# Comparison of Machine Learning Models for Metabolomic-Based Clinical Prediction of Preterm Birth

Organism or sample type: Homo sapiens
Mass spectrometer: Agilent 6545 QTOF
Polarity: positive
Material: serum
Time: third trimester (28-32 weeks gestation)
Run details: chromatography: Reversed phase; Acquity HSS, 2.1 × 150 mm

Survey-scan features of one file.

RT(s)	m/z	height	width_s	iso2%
340	303.119	7.0e2	4	-
340	265.141	1.7e3	9	-
341	356.205	7.7e2	3	-
341	253.104	3.7e3	4	-
341	234.111	1.1e3	4	-
341	419.224	9.0e2	9	-
341	127.111	6.3e2	6	-
341	235.130	1.2e3	4	-
341	109.101	1.2e3	7	-
341	177.089	8.2e2	8	-
342	198.148	2.1e3	3	-
343	287.175	2.8e3	4	-
343	205.083	2.1e3	9	-
343	475.206	1.2e3	3	-
343	181.121	6.8e2	6	-
343	207.159	2.9e3	3	-
343	267.156	8.9e2	6	-
344	333.143	2.8e3	4	-
344	209.153	5.1e3	4	-
344	232.094	3.0e3	3	-
345	287.146	2.2e3	10	-
345	365.156	7.0e2	6	-
345	489.161	1.8e3	9	-
345	491.158	1.1e3	6	-
346	253.140	4.7e3	4	-
346	224.127	1.0e3	4	-
346	397.146	1.6e3	5	-
346	245.174	1.4e3	3	-
346	299.145	1.3e3	7	-
346	369.151	2.6e3	4	-
346	355.126	1.0e3	3	-
346	463.249	9.5e2	10	-
347	98.984	2.6e3	3	-
347	310.200	1.1e3	5	-
347	164.083	6.4e2	4	-
347	210.112	2.9e3	3	-
347	311.109	8.5e2	6	-
347	309.226	8.4e2	7	-
347	155.047	7.1e2	3	-
347	246.094	9.1e2	3	-
347	227.125	8.9e2	8	-
348	343.135	4.1e3	3	-
348	198.148	1.1e3	4	-
348	257.099	1.0e3	16	-
348	164.071	7.6e2	3	-
348	238.141	3.9e3	3	-
348	153.091	6.5e2	4	-
349	309.129	1.5e3	6	-
349	537.323	4.2e3	8	-
349	301.161	1.3e3	11	-
349	200.128	1.1e3	4	-
349	359.007	9.4e2	4	-
350	269.098	1.4e3	5	-
350	240.092	7.0e2	11	-
350	251.088	2.0e3	9	-
350	206.115	1.2e3	3	-
350	203.104	1.1e3	7	-
350	99.080	3.6e3	5	-
350	337.092	7.6e2	3	-
350	377.046	6.8e2	6	-
351	482.189	4.4e3	3	-
351	205.083	4.0e3	3	-
351	434.158	2.4e3	3	-
351	191.128	2.3e3	3	-
351	136.056	1.5e3	5	-
351	212.098	1.2e3	4	-
351	297.171	1.1e3	3	-
351	321.122	8.2e2	3	-
351	112.991	7.9e2	5	-
351	419.194	5.9e2	3	-
351	292.070	4.1e3	5	-
351	247.085	2.2e3	3	-
351	188.000	1.8e3	5	-
351	405.205	1.5e3	3	-
351	225.110	1.4e3	4	-
351	202.113	1.3e3	4	-
351	156.068	1.2e3	5	-
351	155.038	1.0e3	4	-
351	229.076	1.0e3	4	-
351	425.211	8.9e2	3	-
351	343.066	8.7e2	3	-
351	290.043	8.6e2	5	-
351	297.061	6.3e2	3	-
351	86.517	5.9e2	8	-
351	172.028	2.9e3	5	-
351	237.109	2.4e3	6	-
351	281.098	1.7e3	4	-
351	218.087	1.5e3	3	-
351	71.086	1.5e3	5	-
351	223.048	8.6e2	3	-
351	346.164	6.7e2	2	-
351	376.237	6.4e2	10	-
352	203.065	1.9e3	3	-
352	161.064	1.6e3	5	-
352	273.109	7.6e2	4	-
352	507.276	6.9e2	9	-
352	194.088	7.8e2	3	-
353	375.234	4.1e3	8	-
353	235.092	2.0e3	7	-
353	582.352	8.5e2	6	-
353	141.091	6.9e2	3	-
353	283.151	2.8e3	4	-
353	174.185	9.7e2	3	-
353	367.134	6.3e2	3	-
354	581.349	2.7e3	8	-
354	179.599	1.1e3	2	-
354	329.192	1.6e3	6	-
354	388.232	6.3e2	2	-
354	259.151	1.7e3	4	-
354	305.135	6.6e2	5	-
355	105.052	1.5e3	4	-
355	363.271	1.2e3	2	-
355	214.075	6.6e2	4	-
356	355.126	1.1e3	3	-
356	229.141	5.1e3	4	-
357	285.166	3.2e3	4	-
357	279.156	2.2e3	12	-
357	105.033	1.1e3	3	-
357	551.301	7.1e2	8	-
357	149.059	2.4e3	4	-
357	169.086	1.1e3	5	-
358	625.375	1.9e3	7	-
358	152.016	1.2e3	3	-
358	223.093	1.8e3	6	-
359	139.112	5.9e2	5	-
359	195.099	2.4e3	4	-
360	333.143	2.2e3	3	-
360	144.138	1.9e3	3	-
360	326.193	1.6e3	3	-
360	262.140	1.1e3	4	-
360	126.549	7.7e2	6	-
360	243.156	3.6e3	5	-
360	209.078	1.3e3	4	-
361	669.401	8.4e2	7	-
361	318.130	5.9e2	3	-
361	283.114	3.4e3	4	-
361	217.081	7.0e2	13	-
362	295.151	2.4e3	4	-
362	265.188	9.5e2	4	-
362	149.023	2.0e3	4	-
362	257.136	7.4e2	4	-
362	346.195	7.4e2	8	-
362	217.046	6.6e2	3	-
363	271.151	2.7e3	7	-
363	341.156	1.8e3	5	-
363	181.122	1.2e3	4	-
364	464.289	1.4e3	9	-
364	111.080	1.2e3	4	-
364	352.172	1.0e3	3	-
364	246.206	7.8e2	3	-
365	261.108	1.5e3	9	-
365	313.161	7.9e2	4	-
365	368.208	7.5e2	8	-
365	177.148	6.7e2	4	-
365	247.153	6.1e2	8	-
365	167.106	7.5e2	4	-
366	229.143	3.0e3	4	-
366	235.094	7.5e2	4	-
366	163.567	6.7e2	6	-
366	142.122	6.6e2	4	-
366	235.130	4.2e3	6	-
366	327.140	1.3e3	4	-
366	371.156	1.1e3	6	-
366	291.118	8.6e2	10	-
366	236.127	1.3e3	3	-
367	317.192	1.6e3	4	-
367	193.062	1.2e3	5	-
367	253.104	1.2e3	4	-
367	338.128	1.1e3	5	-
367	251.125	3.8e3	4	-
367	157.085	1.0e3	5	-
367	329.158	9.0e2	5	-
367	213.575	7.6e2	6	-
367	315.155	6.7e2	5	-
367	194.115	6.1e2	4	-
367	172.133	1.4e3	3	-
368	287.147	8.1e2	7	-
368	319.114	7.6e2	9	-
368	192.100	7.0e2	4	-
368	255.120	2.1e3	4	-
368	390.221	8.8e2	5	-
368	231.060	6.4e2	4	-
369	253.140	2.6e3	9	-
369	178.086	2.1e3	4	-
369	277.104	7.8e2	5	-
369	287.182	1.5e3	7	-
369	185.117	1.5e3	4	-
369	263.125	1.1e3	6	-
370	141.554	1.7e3	3	-
370	339.177	1.1e3	6	-
370	164.107	9.1e2	4	-
370	247.092	7.8e2	5	-
370	136.075	6.1e2	4	-
371	552.342	1.2e3	9	-
371	147.080	8.1e2	5	-
371	285.094	3.6e3	3	-
371	208.095	9.3e2	3	-
372	412.234	6.0e2	8	-
372	303.119	4.4e3	3	-
372	347.159	7.8e2	4	-
372	125.096	6.6e2	4	-
372	211.093	1.5e3	4	-
373	265.141	1.6e3	9	-
373	312.178	9.7e2	4	-
373	325.160	6.6e2	10	-
374	209.078	8.5e2	5	-
374	361.218	1.0e3	3	-
374	241.140	9.3e2	7	-
375	302.231	1.0e3	4	-
375	236.128	2.1e3	3	-
375	327.176	1.5e3	4	-
376	305.135	1.2e3	7	-
376	595.365	4.3e3	7	-
376	180.048	2.3e3	3	-
376	231.099	1.5e3	7	-
376	260.126	6.3e2	4	-
377	337.124	2.0e3	4	-
377	205.131	7.3e2	4	-
377	205.083	2.4e3	4	-
377	323.145	1.1e3	15	-
377	596.368	9.6e2	9	-
377	281.171	7.2e2	5	-
378	355.171	1.1e3	4	-
378	521.292	6.3e2	10	-
378	264.156	1.4e3	4	-
379	639.391	2.8e3	8	-
379	227.127	1.1e3	7	-
379	311.181	6.0e2	22	-
379	281.135	5.1e3	4	-
379	303.119	2.7e3	4	-
379	241.104	8.3e2	5	-
379	255.119	2.2e3	4	-
379	105.033	1.4e3	3	-
379	275.125	6.9e2	10	-
380	223.093	3.6e3	4	-
380	247.093	2.7e3	4	-
380	303.083	2.0e3	4	-
380	242.175	1.7e3	3	-
380	133.064	1.7e3	3	-
380	239.125	1.4e3	6	-
380	285.166	1.1e3	4	-
380	253.104	7.3e2	9	-
380	565.317	6.3e2	9	-
380	235.130	4.2e3	7	-
380	261.109	3.3e3	4	-
380	326.982	8.2e2	3	-
380	640.394	7.1e2	8	-
380	155.107	6.2e2	4	-
380	126.549	6.0e2	6	-
381	499.250	1.4e3	4	-
381	239.088	9.8e2	4	-
381	289.102	9.3e2	6	-
381	363.215	2.0e3	3	-
382	683.417	1.6e3	7	-
382	208.075	3.9e3	3	-
382	209.115	3.1e3	5	-
382	399.177	2.5e3	3	-
382	353.203	1.2e3	8	-
383	230.175	1.2e3	3	-
383	299.145	1.8e3	4	-
383	212.164	1.5e3	4	-
384	235.094	5.0e3	4	-
384	279.156	2.6e3	12	-
384	190.086	8.4e2	3	-
384	222.146	4.1e3	8	-
384	727.443	7.0e2	9	-
384	351.176	7.9e2	8	-
385	279.119	1.5e3	7	-
385	375.216	1.4e3	9	-
385	285.130	2.5e3	4	-
386	252.123	2.7e3	3	-
386	134.096	1.9e3	4	-
386	342.107	7.9e2	4	-
387	389.250	2.6e3	7	-
387	122.096	1.1e3	4	-
387	191.104	4.7e3	14	-
387	243.156	4.7e3	4	-
387	105.033	6.1e2	4	-
388	249.109	2.7e3	4	-
388	195.099	1.4e3	5	-
388	329.156	1.1e3	7	-
388	309.130	3.1e3	3	-
388	397.229	1.4e3	9	-
388	265.104	1.1e3	9	-
388	193.062	6.5e2	4	-
389	246.242	2.1e3	3	-
389	370.257	9.5e2	3	-
389	433.276	1.9e3	8	-
390	241.104	8.9e2	4	-
391	419.242	1.1e3	9	-
391	478.305	6.7e2	9	-
391	314.231	1.0e3	6	-
392	339.177	1.6e3	8	-
392	216.195	8.2e2	4	-
392	477.302	3.3e3	8	-
392	267.156	1.1e3	6	-
392	61.007	9.0e2	78	-
392	302.031	7.2e2	3	-
393	441.255	9.2e2	8	-
393	323.181	9.5e2	5	-
393	157.122	7.4e2	4	-
393	326.247	6.2e2	3	-
394	287.182	1.9e3	9	-
394	146.546	8.6e2	3	-
394	178.099	2.3e3	3	-
394	297.130	1.7e3	5	-
394	235.094	2.5e3	4	-
394	277.140	2.4e3	22	-
394	203.104	5.9e2	9	-
395	521.328	4.3e3	8	-
395	268.123	6.6e2	6	-
395	227.104	4.3e3	4	-
395	121.088	2.5e3	4	-
395	216.099	1.8e3	4	-
395	253.140	4.9e3	5	-
395	122.096	1.4e3	5	-
395	219.098	1.1e3	6	-
396	277.176	7.9e2	4	-
396	463.269	6.4e2	8	-
396	263.125	2.2e3	7	-
396	241.140	8.5e2	5	-
396	236.162	7.3e2	4	-
397	370.258	4.7e3	3	-
397	414.284	8.3e2	3	-
397	565.354	4.7e3	8	-
397	260.222	1.4e3	4	-
397	342.241	6.7e2	4	-
397	243.158	8.9e2	4	-
397	261.169	7.6e2	3	-
398	171.138	9.9e2	3	-
398	333.130	6.1e2	8	-
398	305.134	1.2e3	6	-
398	331.208	3.7e3	6	-
398	285.166	1.5e3	11	-
399	352.172	2.7e3	3	-
399	566.357	1.1e3	9	-
399	214.143	6.8e2	4	-
399	285.130	2.0e3	4	-
399	176.107	8.6e2	5	-
399	391.171	8.5e2	4	-
399	198.089	6.9e2	5	-
399	609.380	4.2e3	9	-
399	310.198	9.1e2	4	-
400	356.241	6.3e2	3	-
400	257.135	7.3e2	6	-
401	241.177	2.2e3	3	-
401	327.176	2.4e3	11	-
401	331.151	1.1e3	5	-
401	311.145	1.1e3	11	-
402	653.407	3.3e3	9	-
402	183.101	1.8e3	15	-
402	252.121	1.6e3	4	-
402	247.130	1.1e3	7	-
403	313.161	2.3e3	6	-
403	375.234	2.8e3	6	-
403	360.211	1.8e3	9	-
404	271.114	1.8e3	5	-
404	207.099	1.3e3	5	-
404	654.410	8.7e2	9	-
404	263.161	1.0e3	4	-
404	697.433	1.9e3	9	-
405	238.142	1.5e3	4	-
405	382.725	9.5e2	8	-
405	360.712	6.1e2	9	-
405	406.218	1.4e3	9	-
405	208.133	1.1e3	5	-
405	301.161	1.1e3	7	-
406	340.210	1.8e3	4	-
406	297.130	2.6e3	4	-
406	741.458	9.8e2	9	-
406	261.109	2.7e3	3	-
407	237.146	4.0e3	4	-
407	382.224	2.2e3	9	-
407	158.154	1.1e3	5	-
407	227.126	9.1e2	5	-
407	334.236	7.0e2	3	-
407	123.080	1.9e3	12	-
407	419.260	1.6e3	6	-
407	142.122	8.5e2	4	-
407	257.171	7.3e2	5	-
408	112.059	9.3e2	3	-
408	329.192	1.2e3	8	-
408	399.197	2.1e3	3	-
409	267.120	5.1e3	4	-
409	426.250	1.9e3	9	-
409	332.241	7.8e2	4	-
409	178.122	6.4e2	4	-
409	249.145	3.0e3	5	-
409	231.099	2.5e3	4	-
409	404.237	2.2e3	9	-
409	277.103	1.9e3	4	-
409	126.549	1.5e3	4	-
409	217.081	1.2e3	4	-
409	323.181	1.1e3	7	-
409	210.146	8.1e2	4	-
410	339.177	1.0e3	5	-
410	155.107	1.0e3	4	-
410	211.595	8.1e2	5	-
410	425.213	6.1e2	6	-
410	123.091	6.0e2	5	-
